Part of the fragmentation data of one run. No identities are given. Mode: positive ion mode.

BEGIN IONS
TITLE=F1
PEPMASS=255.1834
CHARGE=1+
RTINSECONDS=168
90.977 3
104.993 16
155.119 3
172.981 1
178.059 1
186.997 1
224.167 1
255.183 100
END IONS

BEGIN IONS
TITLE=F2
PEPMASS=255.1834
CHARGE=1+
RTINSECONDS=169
149.105 4
155.183 18
156.075 7
172.979 34
186.980 100
195.190 8
195.979 4
209.113 5
210.149 4
223.145 4
226.265 7
237.253 42
END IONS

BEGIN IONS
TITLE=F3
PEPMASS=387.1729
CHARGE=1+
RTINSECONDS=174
81.106 23
105.141 9
128.978 14
130.994 15
153.178 15
193.232 12
196.949 12
247.256 22
284.265 58
295.306 9
304.905 17
307.373 12
319.016 100
326.145 37
327.212 16
328.115 25
329.257 63
330.027 12
334.169 21
361.207 48
369.282 74
370.376 25
END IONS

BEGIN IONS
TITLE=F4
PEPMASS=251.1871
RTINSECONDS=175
59.070 32
101.088 4
117.124 100
123.118 11
128.975 33
130.123 14
141.148 4
151.143 8
175.151 75
177.089 10
178.169 7
181.174 15
193.110 19
196.157 5
209.169 20
219.110 8
224.061 8
233.112 36
234.186 8
END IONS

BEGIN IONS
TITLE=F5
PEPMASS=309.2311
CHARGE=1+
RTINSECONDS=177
58.983 16
101.052 5
115.078 5
117.037 100
175.045 92
193.055 21
233.150 29
251.279 16
291.261 8
END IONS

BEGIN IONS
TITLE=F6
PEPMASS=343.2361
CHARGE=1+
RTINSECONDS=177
116.048 8
199.192 22
201.208 100
282.252 49
283.310 9
284.328 3
325.199 7
END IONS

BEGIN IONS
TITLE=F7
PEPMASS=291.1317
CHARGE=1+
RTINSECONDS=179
108.960 11
137.013 25
145.182 35
149.165 30
151.188 13
154.972 17
181.033 18
185.132 45
185.812 27
190.815 17
192.179 13
207.119 19
219.162 58
221.177 10
233.157 27
235.251 55
242.264 10
246.268 42
247.224 63
248.179 24
259.222 69
273.335 100
END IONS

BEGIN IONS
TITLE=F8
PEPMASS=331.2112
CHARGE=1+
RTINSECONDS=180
100.134 21
131.046 12
160.055 27
199.217 16
216.047 20
225.201 13
230.117 8
231.981 20
253.052 62
255.074 14
257.027 9
260.150 16
263.088 16
275.115 8
285.101 41
286.230 29
287.134 14
289.287 33
293.136 10
295.264 23
313.218 100
314.282 8
END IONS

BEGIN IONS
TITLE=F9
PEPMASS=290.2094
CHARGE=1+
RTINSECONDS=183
85.082 18
144.160 7
213.271 35
216.251 11
230.260 9
231.202 100
246.226 15
255.094 9
262.228 16
273.243 56
END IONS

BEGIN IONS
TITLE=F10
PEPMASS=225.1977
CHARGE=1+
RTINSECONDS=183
70.084 20
98.096 20
123.161 12
125.114 16
127.052 25
135.078 23
140.166 8
151.164 18
154.151 31
165.129 78
171.215 12
179.163 13
180.169 24
180.925 8
189.175 26
194.124 10
197.147 12
207.035 100
209.053 41
END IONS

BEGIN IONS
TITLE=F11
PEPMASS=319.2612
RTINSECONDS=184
132.104 10
146.167 5
147.192 16
150.105 15
151.140 12
153.138 4
171.222 6
176.185 16
203.097 44
227.226 17
231.939 34
250.939 36
255.159 29
257.219 23
258.308 14
261.130 11
265.158 7
268.076 10
271.193 9
273.296 36
275.113 4
301.254 100
END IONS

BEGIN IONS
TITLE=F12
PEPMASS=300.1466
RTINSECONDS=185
84.885 3
161.127 15
170.037 4
189.167 5
208.181 9
214.186 4
223.229 6
240.041 11
254.067 32
255.307 25
258.903 12
265.220 19
268.166 28
282.207 66
283.167 100
283.853 16
END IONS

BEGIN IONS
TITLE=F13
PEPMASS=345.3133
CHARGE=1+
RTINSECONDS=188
104.993 10
262.984 6
284.226 4
284.260 100
345.313 22
END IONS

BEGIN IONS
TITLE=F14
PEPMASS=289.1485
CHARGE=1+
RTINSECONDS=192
107.031 8
177.151 5
195.041 5
203.185 10
219.188 7
225.034 12
228.134 24
231.278 29
232.231 14
243.160 5
244.186 9
247.200 45
257.292 8
271.153 100
END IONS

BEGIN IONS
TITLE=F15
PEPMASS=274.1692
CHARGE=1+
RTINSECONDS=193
60.081 12
162.203 16
184.837 4
187.227 4
206.229 23
213.240 11
215.207 48
246.271 5
256.316 57
257.232 100
END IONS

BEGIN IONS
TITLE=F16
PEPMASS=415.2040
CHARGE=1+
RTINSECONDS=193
117.155 11
119.034 100
129.126 9
176.159 8
177.045 12
253.274 12
263.078 9
294.258 8
295.330 16
298.117 10
311.096 13
328.248 9
332.984 27
341.124 10
353.052 8
355.209 10
357.055 23
375.215 9
379.333 9
383.195 15
397.146 43
398.458 15
END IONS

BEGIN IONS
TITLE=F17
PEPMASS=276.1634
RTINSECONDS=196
89.997 8
127.152 8
147.159 9
171.087 37
172.004 7
174.132 11
213.004 5
218.139 100
219.180 8
220.016 6
234.207 35
259.299 47
END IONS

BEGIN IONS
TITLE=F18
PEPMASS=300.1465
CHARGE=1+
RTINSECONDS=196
90.078 6
135.118 15
145.104 5
194.088 5
212.178 13
219.010 8
227.209 8
228.179 4
239.260 4
240.067 17
243.302 30
268.332 16
282.242 78
283.233 100
END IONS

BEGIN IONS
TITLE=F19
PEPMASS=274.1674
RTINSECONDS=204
158.048 17
159.132 45
186.000 45
199.184 33
206.161 11
212.214 100
238.776 14
256.282 84
END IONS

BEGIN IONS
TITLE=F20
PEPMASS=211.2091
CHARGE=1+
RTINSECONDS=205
109.089 7
123.009 15
141.152 5
164.967 8
193.210 100
END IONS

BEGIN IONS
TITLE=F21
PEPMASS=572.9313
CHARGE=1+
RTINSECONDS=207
316.933 23
317.934 4
318.930 100
323.980 3
END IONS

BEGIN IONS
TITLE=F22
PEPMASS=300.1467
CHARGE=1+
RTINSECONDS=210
88.077 12
96.076 15
105.084 3
130.089 12
145.143 23
172.092 19
183.119 6
193.248 12
194.236 16
200.004 10
218.134 8
221.243 5
225.113 13
226.050 4
240.072 9
254.294 59
268.295 45
272.999 7
281.340 33
283.254 100
END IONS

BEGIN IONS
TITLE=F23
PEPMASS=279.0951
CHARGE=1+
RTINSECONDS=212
89.100 40
133.092 28
149.109 5
151.087 4
167.157 4
177.111 24
195.142 100
205.073 20
205.829 6
217.267 4
219.076 6
221.116 5
223.272 5
END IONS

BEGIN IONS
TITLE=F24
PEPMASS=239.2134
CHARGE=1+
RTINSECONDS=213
67.063 13
75.024 6
83.972 4
121.078 4
123.986 9
133.072 100
151.178 13
163.180 7
165.146 11
174.209 25
177.222 15
182.178 18
203.213 28
210.239 19
221.038 88
END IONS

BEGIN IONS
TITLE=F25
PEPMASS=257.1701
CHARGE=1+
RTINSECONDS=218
115.101 13
129.165 15
143.012 44
155.022 26
175.114 82
197.070 35
198.765 22
230.033 100
240.255 7
END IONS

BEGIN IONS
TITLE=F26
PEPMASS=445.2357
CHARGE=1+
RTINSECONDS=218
155.123 15
173.169 9
199.165 5
211.201 11
217.144 42
255.239 22
283.242 9
286.992 8
311.182 13
317.337 10
327.120 12
341.190 20
345.145 18
345.767 6
362.962 15
383.364 10
399.330 6
401.258 21
427.307 25
428.365 19
429.146 100
436.986 13
END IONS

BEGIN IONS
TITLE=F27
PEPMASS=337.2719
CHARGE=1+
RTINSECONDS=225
125.075 5
137.158 14
145.127 21
159.114 5
163.167 6
164.128 5
167.166 8
187.150 12
191.171 6
200.008 9
209.187 9
227.213 15
241.092 8
251.940 4
269.137 8
277.244 39
279.216 16
286.170 13
301.199 27
305.247 26
319.340 100
320.212 19
END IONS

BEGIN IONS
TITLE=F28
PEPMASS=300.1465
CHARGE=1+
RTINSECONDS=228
182.055 2
207.173 1
224.963 1
254.215 1
268.218 1
300.146 100
END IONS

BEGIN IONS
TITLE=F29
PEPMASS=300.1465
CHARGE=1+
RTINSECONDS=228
126.060 5
135.071 7
153.189 5
155.130 7
156.008 7
189.937 8
190.969 10
199.243 5
225.210 4
226.212 9
231.070 15
231.984 12
240.032 6
241.954 11
244.214 5
255.185 7
264.300 5
267.157 5
268.285 26
281.054 18
282.252 54
283.209 100
END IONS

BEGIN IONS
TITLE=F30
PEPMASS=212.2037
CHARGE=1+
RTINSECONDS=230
58.003 15
86.869 9
126.142 23
137.170 17
152.161 86
170.166 9
178.110 17
179.220 100
184.195 24
194.117 79
END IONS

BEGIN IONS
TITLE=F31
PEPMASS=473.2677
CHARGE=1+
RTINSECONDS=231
117.143 6
164.096 7
255.154 21
267.314 7
283.163 9
289.310 14
315.242 6
323.224 10
328.370 11
379.242 10
388.855 7
397.348 10
404.863 10
413.284 21
415.232 98
417.375 15
433.032 24
437.218 15
441.747 20
455.315 24
456.400 100
458.329 20
END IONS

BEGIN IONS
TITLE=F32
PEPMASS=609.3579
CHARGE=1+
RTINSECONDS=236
269.290 32
355.030 58
393.236 25
419.273 22
440.231 27
468.372 39
469.033 23
497.373 28
515.351 51
521.646 31
526.995 74
548.891 20
551.252 100
565.247 23
568.435 38
574.317 31
577.436 31
580.124 39
583.084 38
590.878 21
592.412 52
593.016 24
END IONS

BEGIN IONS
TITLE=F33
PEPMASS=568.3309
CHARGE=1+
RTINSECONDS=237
272.173 14
318.245 15
330.233 19
343.166 14
383.174 57
402.997 17
410.338 17
420.276 15
421.340 16
430.467 13
483.247 21
486.072 21
488.348 15
493.397 76
497.187 16
502.992 20
508.125 70
510.274 24
543.088 12
550.551 67
551.267 100
559.474 49
END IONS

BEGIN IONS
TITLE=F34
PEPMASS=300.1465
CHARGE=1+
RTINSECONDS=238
144.930 1
150.161 1
268.267 1
271.968 1
300.147 100
END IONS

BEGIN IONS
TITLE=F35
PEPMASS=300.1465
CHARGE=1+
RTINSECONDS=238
72.061 18
131.093 11
174.187 11
191.246 20
192.136 25
217.119 18
226.271 21
229.254 7
238.229 17
239.276 6
240.093 5
243.259 46
246.213 23
254.236 6
258.232 7
266.070 6
268.211 23
273.261 7
274.337 17
281.085 23
282.214 44
283.240 100
END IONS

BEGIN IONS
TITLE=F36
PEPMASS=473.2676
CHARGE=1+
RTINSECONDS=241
209.134 68
218.158 22
242.173 25
255.131 26
297.307 36
320.243 38
323.286 74
344.934 49
350.174 39
355.197 29
388.032 53
391.147 28
391.867 22
413.032 100
415.155 71
427.307 36
429.341 38
431.206 71
437.097 23
441.522 34
455.348 98
456.382 73
END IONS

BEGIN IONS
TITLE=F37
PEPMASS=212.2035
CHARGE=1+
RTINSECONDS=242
86.115 100
136.129 33
140.141 52
166.055 20
194.143 24
END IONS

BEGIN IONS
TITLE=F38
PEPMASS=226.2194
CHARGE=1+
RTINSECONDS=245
72.093 9
137.113 11
148.125 5
150.144 40
155.142 16
180.097 4
192.235 17
209.259 100
END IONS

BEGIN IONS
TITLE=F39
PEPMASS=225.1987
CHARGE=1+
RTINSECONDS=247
69.085 6
100.067 100
101.087 9
105.013 7
179.079 6
183.070 11
189.205 23
207.240 44
END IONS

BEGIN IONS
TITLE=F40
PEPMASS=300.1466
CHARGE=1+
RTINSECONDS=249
91.094 1
137.916 1
203.040 1
239.221 2
260.267 1
282.245 1
292.948 1
300.146 100
END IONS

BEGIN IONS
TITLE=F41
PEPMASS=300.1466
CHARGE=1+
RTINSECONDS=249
111.042 3
113.145 4
137.152 6
152.054 9
169.041 6
187.133 10
199.066 12
207.256 8
239.295 34
241.151 4
254.200 5
255.323 12
264.120 6
265.225 9
268.252 27
282.108 100
283.144 67
END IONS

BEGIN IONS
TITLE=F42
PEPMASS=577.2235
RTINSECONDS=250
95.086 5
97.102 3
111.119 2
185.064 2
194.032 2
227.960 2
240.746 2
265.255 2
265.278 2
268.930 2
269.017 2
331.758 3
476.188 2
504.925 2
577.222 100
END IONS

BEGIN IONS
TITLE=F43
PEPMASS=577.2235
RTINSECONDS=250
121.135 7
145.094 6
149.184 7
239.266 31
247.277 32
265.190 100
276.882 30
289.142 10
313.249 15
336.926 6
341.314 18
367.379 11
392.372 7
459.786 9
495.116 19
501.379 21
517.186 12
518.996 17
533.082 9
538.318 11
559.435 25
560.437 17
END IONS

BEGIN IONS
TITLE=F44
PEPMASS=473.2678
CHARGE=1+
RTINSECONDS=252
181.152 7
197.113 5
200.214 6
237.074 10
240.865 5
254.970 6
269.152 5
293.043 16
299.267 4
315.358 17
323.027 6
325.166 4
357.372 18
385.387 8
389.065 5
391.001 22
405.037 15
415.184 29
429.974 6
431.211 4
455.401 37
456.439 100
END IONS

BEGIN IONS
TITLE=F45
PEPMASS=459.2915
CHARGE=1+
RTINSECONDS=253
239.142 4
240.817 3
295.203 55
361.338 3
385.158 3
399.064 7
400.014 5
401.234 74
441.418 11
442.340 100
447.688 5
450.396 3
END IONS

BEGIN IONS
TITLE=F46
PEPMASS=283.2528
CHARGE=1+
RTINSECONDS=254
89.087 16
116.112 18
133.120 10
136.032 10
140.987 4
149.195 7
153.170 7
174.189 6
177.118 21
183.141 4
195.798 11
209.232 26
212.994 30
227.211 8
239.263 7
240.296 6
241.255 7
242.162 3
247.175 23
253.201 4
255.136 4
265.231 100
END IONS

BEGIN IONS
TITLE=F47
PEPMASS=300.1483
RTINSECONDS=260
105.134 1
121.971 1
154.890 1
155.063 1
155.190 1
163.104 1
239.222 2
247.071 1
275.697 1
294.957 1
300.146 100
END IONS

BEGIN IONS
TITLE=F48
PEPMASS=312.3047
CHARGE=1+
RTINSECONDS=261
113.137 9
124.155 12
137.144 6
162.200 10
181.147 14
183.112 10
191.182 16
195.241 3
203.137 10
213.002 5
222.275 19
252.303 10
253.278 21
277.243 11
294.219 46
295.324 100
END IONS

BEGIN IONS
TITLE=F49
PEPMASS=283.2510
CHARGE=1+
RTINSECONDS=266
133.049 26
139.168 6
151.036 9
197.198 3
203.073 7
209.208 8
241.117 7
265.213 100
266.244 14
END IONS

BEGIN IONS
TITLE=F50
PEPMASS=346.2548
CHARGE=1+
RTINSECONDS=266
117.111 21
166.066 21
178.139 15
179.114 3
180.090 10
214.257 26
244.087 15
248.069 8
263.998 47
265.209 4
284.219 13
285.307 35
287.213 54
300.237 59
301.191 3
305.192 50
311.194 12
314.221 10
323.182 14
328.329 100
END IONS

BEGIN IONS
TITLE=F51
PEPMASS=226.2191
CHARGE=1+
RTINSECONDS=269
81.034 6
88.100 17
95.121 30
136.060 13
138.116 6
139.156 10
140.090 14
150.108 64
166.211 100
168.182 22
182.203 9
191.233 16
193.164 4
198.137 10
208.257 36
208.931 7
END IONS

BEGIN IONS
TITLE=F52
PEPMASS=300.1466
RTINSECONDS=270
90.010 1
124.886 1
178.864 1
225.037 1
239.221 1
282.245 1
300.147 100
END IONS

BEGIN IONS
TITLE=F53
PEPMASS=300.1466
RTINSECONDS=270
71.990 4
99.113 8
106.054 4
137.110 5
148.026 16
167.175 5
197.238 12
199.090 7
225.170 14
226.282 8
228.260 8
229.184 3
239.300 100
242.249 5
254.305 13
255.270 16
265.191 9
268.310 29
269.049 7
271.270 6
282.345 21
283.225 83
END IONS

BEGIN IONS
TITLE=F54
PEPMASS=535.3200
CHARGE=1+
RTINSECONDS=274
129.058 11
211.110 41
214.773 32
241.266 11
285.355 13
357.228 26
365.203 16
379.426 15
401.279 26
405.361 20
421.227 44
433.447 24
434.081 16
453.271 36
471.904 15
475.002 80
477.167 42
499.231 75
513.338 16
516.473 64
517.561 100
518.393 22
END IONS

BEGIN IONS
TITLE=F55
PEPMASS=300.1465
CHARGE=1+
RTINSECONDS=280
99.998 1
112.028 1
113.937 1
133.066 1
239.249 5
268.265 2
300.147 100
END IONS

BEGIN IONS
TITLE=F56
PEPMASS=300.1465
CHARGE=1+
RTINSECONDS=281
81.040 3
90.042 10
111.111 7
130.175 9
133.120 9
135.982 5
140.173 4
170.142 7
200.203 4
201.169 4
216.050 3
217.090 5
238.216 73
239.253 100
254.275 10
268.295 35
283.304 78
END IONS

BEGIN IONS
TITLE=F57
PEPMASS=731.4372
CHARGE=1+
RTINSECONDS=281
184.059 100
205.210 49
277.080 51
290.102 16
323.269 26
353.244 26
488.504 37
543.350 20
558.770 66
588.385 38
589.106 35
623.532 46
649.124 65
650.112 22
671.640 47
672.266 59
673.782 27
681.597 64
683.559 44
686.394 40
713.437 39
714.468 96
END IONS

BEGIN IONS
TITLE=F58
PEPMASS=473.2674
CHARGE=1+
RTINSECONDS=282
104.117 9
189.206 13
198.230 11
216.125 19
225.208 6
238.134 15
316.306 12
319.226 18
324.349 23
333.353 24
353.842 21
357.251 35
371.185 21
387.901 10
388.675 9
392.198 18
411.275 11
413.344 8
415.122 83
428.858 8
455.164 52
456.386 100
END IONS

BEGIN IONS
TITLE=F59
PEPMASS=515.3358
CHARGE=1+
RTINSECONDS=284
120.972 4
321.239 4
357.267 6
375.853 3
377.333 100
381.224 3
397.294 3
403.012 6
433.328 3
455.215 13
456.683 6
457.436 6
459.326 18
468.320 4
484.581 3
485.851 3
496.681 11
497.478 29
498.566 9
END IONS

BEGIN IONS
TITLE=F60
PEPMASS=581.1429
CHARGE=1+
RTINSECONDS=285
232.989 9
292.165 6
352.274 17
439.022 4
495.157 15
521.145 100
523.254 5
539.067 11
562.870 4
END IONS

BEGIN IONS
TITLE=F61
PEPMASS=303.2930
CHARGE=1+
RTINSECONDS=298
240.217 23
241.227 100
242.233 63
END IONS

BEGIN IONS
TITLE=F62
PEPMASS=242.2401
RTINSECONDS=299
56.990 5
96.001 11
110.067 9
137.111 5
165.170 12
184.210 100
185.126 7
213.171 32
END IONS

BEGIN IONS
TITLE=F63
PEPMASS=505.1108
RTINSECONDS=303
179.149 10
249.252 4
264.227 6
265.289 6
291.333 4
298.951 6
371.195 30
373.281 4
400.986 4
423.047 23
424.201 5
427.231 4
445.364 6
446.124 16
459.668 7
460.817 12
461.463 5
462.348 4
467.360 9
486.428 15
487.335 100
488.278 10
END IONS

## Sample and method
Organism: Homo sapiens
Instrument: LTQ Orbitrap Velos
This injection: strain: HEK293T; treatment: viral protein NSP8 plasmid; material: cells; time: 48 h
Dataset: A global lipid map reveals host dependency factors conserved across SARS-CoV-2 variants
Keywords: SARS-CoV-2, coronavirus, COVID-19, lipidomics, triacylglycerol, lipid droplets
